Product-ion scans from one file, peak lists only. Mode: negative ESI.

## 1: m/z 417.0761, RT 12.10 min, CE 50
vs (>60%) at m/z 129.0558.
m (5-25%) at m/z 152.9176.
w (<5%) at m/z 68.9956 85.0295 112.9854 118.8989 130.0591 142.9433 169.0481 171.0433 172.9766 185.0127 192.9100 203.0136 248.9238.

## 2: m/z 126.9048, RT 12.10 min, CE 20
vs (>60%) at m/z 126.9047.
w (<5%) at m/z 83.9304.

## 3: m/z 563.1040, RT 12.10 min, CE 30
vs (>60%) at m/z 343.0708.
s (25-60%) at m/z 259.0135.
m (5-25%) at m/z 129.0557 146.9610 213.0079 255.0915 271.0860 289.0969 339.1486 344.0745 427.1282.
w (<5%) at m/z 187.0057 228.9801 281.0870 290.1003 297.0657 315.0752 317.0722 355.1431 357.1596 373.1543 411.1514 428.1316.

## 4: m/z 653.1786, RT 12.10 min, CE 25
vs (>60%) at m/z 281.1005.
s (25-60%) at m/z 129.0556.
m (5-25%) at m/z 197.0430 282.1038.
w (<5%) at m/z 169.0478 386.9922.

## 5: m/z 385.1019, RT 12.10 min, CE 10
vs (>60%) at m/z 385.1011.
m (5-25%) at m/z 112.9852 248.9600 367.0906.
w (<5%) at m/z 180.8990 180.9722 323.1008 339.2034 368.0939.

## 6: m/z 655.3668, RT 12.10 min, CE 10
vs (>60%) at m/z 655.3655.

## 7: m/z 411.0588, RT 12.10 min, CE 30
vs (>60%) at m/z 146.9609 255.0912 289.0967.
s (25-60%) at m/z 129.0554 233.0341 259.0133 343.0707.
m (5-25%) at m/z 187.0059 213.0078 231.0184 256.0945 271.0862 281.0877 287.0810 290.0998 315.0757 344.0742.
w (<5%) at m/z 169.0352 185.0129 203.0234 211.1187 228.9796 260.0166 273.1018 281.8533 282.0897 297.0654 323.1710.

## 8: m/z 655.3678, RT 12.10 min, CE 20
vs (>60%) at m/z 655.3665.
w (<5%) at m/z 304.9147.

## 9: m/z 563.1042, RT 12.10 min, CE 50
vs (>60%) at m/z 129.0555 146.9609 185.0130 213.0079.
s (25-60%) at m/z 215.0236 227.0964 233.0342 255.0913 271.0862 289.0969.
m (5-25%) at m/z 118.9660 169.0351 183.9823 184.9898 187.0064 187.0286 203.0234 205.0396 214.0117 231.0187 241.0755 243.0912 259.0132 261.1019 297.0652 315.0748 343.0702.
w (<5%) at m/z 102.9484 130.0584 158.9605 176.9042 186.0162 211.1184 243.0447 281.0875 339.1478.

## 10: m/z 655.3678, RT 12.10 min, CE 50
vs (>60%) at m/z 83.0511 187.1095 357.2148.
s (25-60%) at m/z 169.0990 297.1462 339.2043.
m (5-25%) at m/z 81.0354 85.0416 126.0568 143.1198 151.0885 170.0830 188.1132 213.0888 229.1676 253.1565 255.1470 358.2181 527.3200.
w (<5%) at m/z 84.0543 100.0772 145.0511 168.1150 170.1019 186.1252 212.1408 298.1498 313.2253 321.1928 340.1869 340.2081 382.2455 399.2725 467.2515 509.3089 528.3237.

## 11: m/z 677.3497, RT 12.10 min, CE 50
vs (>60%) at m/z 235.0707.
s (25-60%) at m/z 187.1094 209.0913 357.2147 379.1964.
m (5-25%) at m/z 83.0511 143.1196 169.0990 229.1675 236.0741 297.1461 339.2043 362.1701.
w (<5%) at m/z 85.0414 126.0566 170.0826 213.0885 255.1471 275.1382 318.1441 319.1287 340.1875 358.2188 361.1870 363.1740 380.2011 405.1768.

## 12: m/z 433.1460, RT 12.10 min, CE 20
vs (>60%) at m/z 281.1005.
m (5-25%) at m/z 129.0556 282.1039.
w (<5%) at m/z 152.9955 169.0480 174.9559 386.9920 405.0025.

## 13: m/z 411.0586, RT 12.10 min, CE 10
vs (>60%) at m/z 343.0704.
s (25-60%) at m/z 259.0130 411.0578.
m (5-25%) at m/z 344.0739.
w (<5%) at m/z 190.9278 260.0164 274.9847 364.9542.

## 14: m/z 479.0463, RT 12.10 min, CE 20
vs (>60%) at m/z 259.0134 343.0707.
m (5-25%) at m/z 174.9560 260.0170 327.0004 344.0741 411.0581.
w (<5%) at m/z 116.9280 129.0555 146.9606 190.9278 197.0426 218.9511 241.0687 255.0909 274.9857 281.1011 317.0712 327.0933 349.0138 351.0117 411.1504 412.0613 432.9668.

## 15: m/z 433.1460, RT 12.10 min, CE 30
vs (>60%) at m/z 129.0557.
s (25-60%) at m/z 281.1006.
m (5-25%) at m/z 169.0482.
w (<5%) at m/z 130.0590 151.0376 152.9957 174.9558 282.1039 358.9970.

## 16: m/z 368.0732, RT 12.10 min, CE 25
vs (>60%) at m/z 216.0279.
m (5-25%) at m/z 217.0315.
w (<5%) at m/z 129.0558 164.9275 171.1028 172.0385 174.9562 198.0174 238.0097 247.9653 250.0036 256.0206 368.0730.

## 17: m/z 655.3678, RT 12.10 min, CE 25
vs (>60%) at m/z 655.3666.
m (5-25%) at m/z 357.2145.
w (<5%) at m/z 297.1458 304.9140 467.2514 527.3197 637.3551.

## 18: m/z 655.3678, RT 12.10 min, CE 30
vs (>60%) at m/z 655.3664.
s (25-60%) at m/z 357.2147.
m (5-25%) at m/z 297.1461 467.2509 527.3193.
w (<5%) at m/z 83.0508 187.1092 298.1490 304.9138 339.2039 358.2175 468.2540 509.3093 528.3218 637.3566 638.3571.

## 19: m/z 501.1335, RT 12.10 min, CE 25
vs (>60%) at m/z 281.1006.
s (25-60%) at m/z 129.0558.
m (5-25%) at m/z 169.0483 197.0432 282.1040.
w (<5%) at m/z 130.0591 386.9920.

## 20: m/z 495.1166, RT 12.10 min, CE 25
vs (>60%) at m/z 343.0709.
s (25-60%) at m/z 427.1282.
m (5-25%) at m/z 255.0914 271.0863 289.0968 339.1487 344.0743 373.1542 428.1316.
w (<5%) at m/z 129.0557 187.0060 213.0080 228.9803 256.0946 297.0655 313.0364 315.0757 340.1523 355.1437 357.1593.

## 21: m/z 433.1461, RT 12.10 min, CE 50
vs (>60%) at m/z 129.0557.
m (5-25%) at m/z 169.0481.
w (<5%) at m/z 78.9590 85.0657 130.0590 146.9610 151.0375 152.9954 170.9609 172.9767 185.0131 190.9868 213.0079 220.9288 231.0978 262.9393.

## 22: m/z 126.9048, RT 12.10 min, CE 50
vs (>60%) at m/z 126.9047.
w (<5%) at m/z 83.9304.

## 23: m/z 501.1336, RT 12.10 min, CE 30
vs (>60%) at m/z 129.0558 281.1006.
m (5-25%) at m/z 169.0483 197.0431 282.1040.
w (<5%) at m/z 130.0592 151.0377 174.9558 218.9515 320.9452 386.9918.

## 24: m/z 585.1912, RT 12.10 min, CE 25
vs (>60%) at m/z 281.1007.
s (25-60%) at m/z 129.0560.
m (5-25%) at m/z 169.0484 282.1043.
w (<5%) at m/z 130.0592 151.0378 386.9923.

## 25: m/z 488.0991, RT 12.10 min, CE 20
vs (>60%) at m/z 359.0430.
s (25-60%) at m/z 312.0299 313.0376 358.0352.
m (5-25%) at m/z 129.0555 228.9802 229.9881 242.0608 259.0134 314.0451 315.0532 343.0708 359.9460 360.0462 442.0928.
w (<5%) at m/z 116.9283 186.9330 243.0684 268.9732 270.0555 270.9905 287.0583 316.0562 316.8911 335.0392 337.0191 441.9877 442.9928 443.0961 445.0178.

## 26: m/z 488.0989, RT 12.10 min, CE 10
vs (>60%) at m/z 358.0349 488.0981.
s (25-60%) at m/z 359.0417 442.0924.
m (5-25%) at m/z 268.9728 312.0296 314.0450 441.9874 443.0953.
w (<5%) at m/z 116.9277 129.0549 259.0128 313.0360 335.0388 343.0702 359.9457 360.0457 420.8404 442.9929 471.0485.

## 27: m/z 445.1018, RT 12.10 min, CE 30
vs (>60%) at m/z 129.0556 184.9752 186.9909.
m (5-25%) at m/z 86.9386 130.9283 156.9803 184.8765 186.8735 202.9859 212.9814 213.9775 214.9860 229.9194 241.0687 315.0380.
w (<5%) at m/z 103.9412 114.9333 130.0589 143.0010 157.0115 162.9476 185.9782 189.0063 213.9887 214.9968 225.0544 231.9675 241.0529 242.0563 292.9730 293.0106 313.0376 314.0409 314.9120 314.9707 316.0391.

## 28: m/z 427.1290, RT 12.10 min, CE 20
vs (>60%) at m/z 339.1486 427.1281.
s (25-60%) at m/z 373.1540.
m (5-25%) at m/z 243.0912 261.1018 297.0654 340.1521 355.1435 357.1592.
w (<5%) at m/z 112.9853 129.0555 146.9595 185.0130 187.0061 227.0963 228.9803 230.9946 272.0570 274.9855 275.0067 291.8831 296.9675 298.0693 299.0806 313.0373 314.9708 315.0533 315.0758 317.0916 356.1471 358.1627 359.0426 371.1383 374.1576.

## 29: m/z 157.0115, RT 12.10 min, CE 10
vs (>60%) at m/z 89.0240.
m (5-25%) at m/z 157.0113.
w (<5%) at m/z 90.0273.

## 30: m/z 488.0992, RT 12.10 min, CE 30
vs (>60%) at m/z 187.0062 243.0688 313.0378 315.0534.
s (25-60%) at m/z 129.0556 228.9804 229.9883 359.0433.
m (5-25%) at m/z 101.9409 116.9285 146.9609 183.9826 184.9906 185.9984 186.9334 240.0451 241.0530 242.0610 244.0718 259.0133 270.9908 287.0584 312.0301 314.0429 316.0562 316.8911 343.0709 358.0348.
w (<5%) at m/z 158.0032 230.9938 247.0591 255.0912 289.0966 292.9729 335.0393 360.0462.

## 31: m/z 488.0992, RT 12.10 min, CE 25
vs (>60%) at m/z 313.0377 315.0534 359.0431.
s (25-60%) at m/z 229.9882 243.0688 312.0299.
m (5-25%) at m/z 116.9284 129.0556 185.9984 186.9333 187.0061 228.9803 242.0609 259.0135 270.9910 287.0587 314.0445 316.0564 316.8911 335.0392 343.0709 358.0351 359.9460 360.0465.
w (<5%) at m/z 101.9406 146.9605 158.0031 183.9825 184.9903 230.9927 241.0527 244.0715 255.0910 268.0040 268.9732 270.0555.

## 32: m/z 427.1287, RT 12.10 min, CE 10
vs (>60%) at m/z 427.1278.
w (<5%) at m/z 274.9855 275.0056 339.1482 359.0424 381.0236.

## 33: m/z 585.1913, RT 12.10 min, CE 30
vs (>60%) at m/z 129.0560 281.1008.
m (5-25%) at m/z 169.0484 282.1043.
w (<5%) at m/z 130.0592 151.0379 386.9920.

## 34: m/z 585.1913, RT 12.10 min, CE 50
vs (>60%) at m/z 129.0560.
m (5-25%) at m/z 169.0484.
w (<5%) at m/z 130.0593 151.0378 185.0131 213.0081.

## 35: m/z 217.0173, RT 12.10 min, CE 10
vs (>60%) at m/z 217.0170.
w (<5%) at m/z 127.8698 137.0603 144.9450.

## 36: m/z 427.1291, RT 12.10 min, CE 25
vs (>60%) at m/z 339.1487.
s (25-60%) at m/z 227.0964 243.0913 261.1019 297.0654 355.1436 373.1541 427.1282.
m (5-25%) at m/z 129.0556 185.0131 314.9710 315.0756 340.1521 357.1593 374.1575.
w (<5%) at m/z 146.9596 187.0062 187.0286 203.0232 213.0079 228.0996 228.9803 243.0688 244.0947 259.0861 262.1053 275.0066 282.0782 298.0691 299.0810 313.0373 315.0534 317.0917 356.1469 358.1629 371.1382.

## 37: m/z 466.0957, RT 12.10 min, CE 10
vs (>60%) at m/z 466.0946.

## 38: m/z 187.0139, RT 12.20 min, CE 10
vs (>60%) at m/z 129.0551 187.0131.
s (25-60%) at m/z 142.9431.
m (5-25%) at m/z 74.9615.
w (<5%) at m/z 100.9324 102.9482 125.8723 130.0584 143.9509 156.9794 159.8928 171.9457 184.9748 185.0122.

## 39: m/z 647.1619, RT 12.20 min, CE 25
vs (>60%) at m/z 343.0709 427.1283.
m (5-25%) at m/z 255.0916 339.1489 344.0744 428.1318.
w (<5%) at m/z 129.0557 228.9806 271.0866 281.1007 289.0968 297.0659 312.0302 313.0359 355.1437 357.1595 359.0429 373.1542 449.1098.

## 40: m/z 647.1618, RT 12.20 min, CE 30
vs (>60%) at m/z 343.0710 427.1283.
s (25-60%) at m/z 255.0916 339.1488.
m (5-25%) at m/z 129.0558 271.0865 289.0969 297.0657 344.0743 355.1437 357.1590 373.1542 428.1315.
w (<5%) at m/z 185.0128 187.0060 213.0081 215.0238 227.0964 228.9805 243.0914 256.0946 261.1021 281.1008 312.0294 313.0371 315.0761 340.1525 374.1578.

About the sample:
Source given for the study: Homo sapiens
Project: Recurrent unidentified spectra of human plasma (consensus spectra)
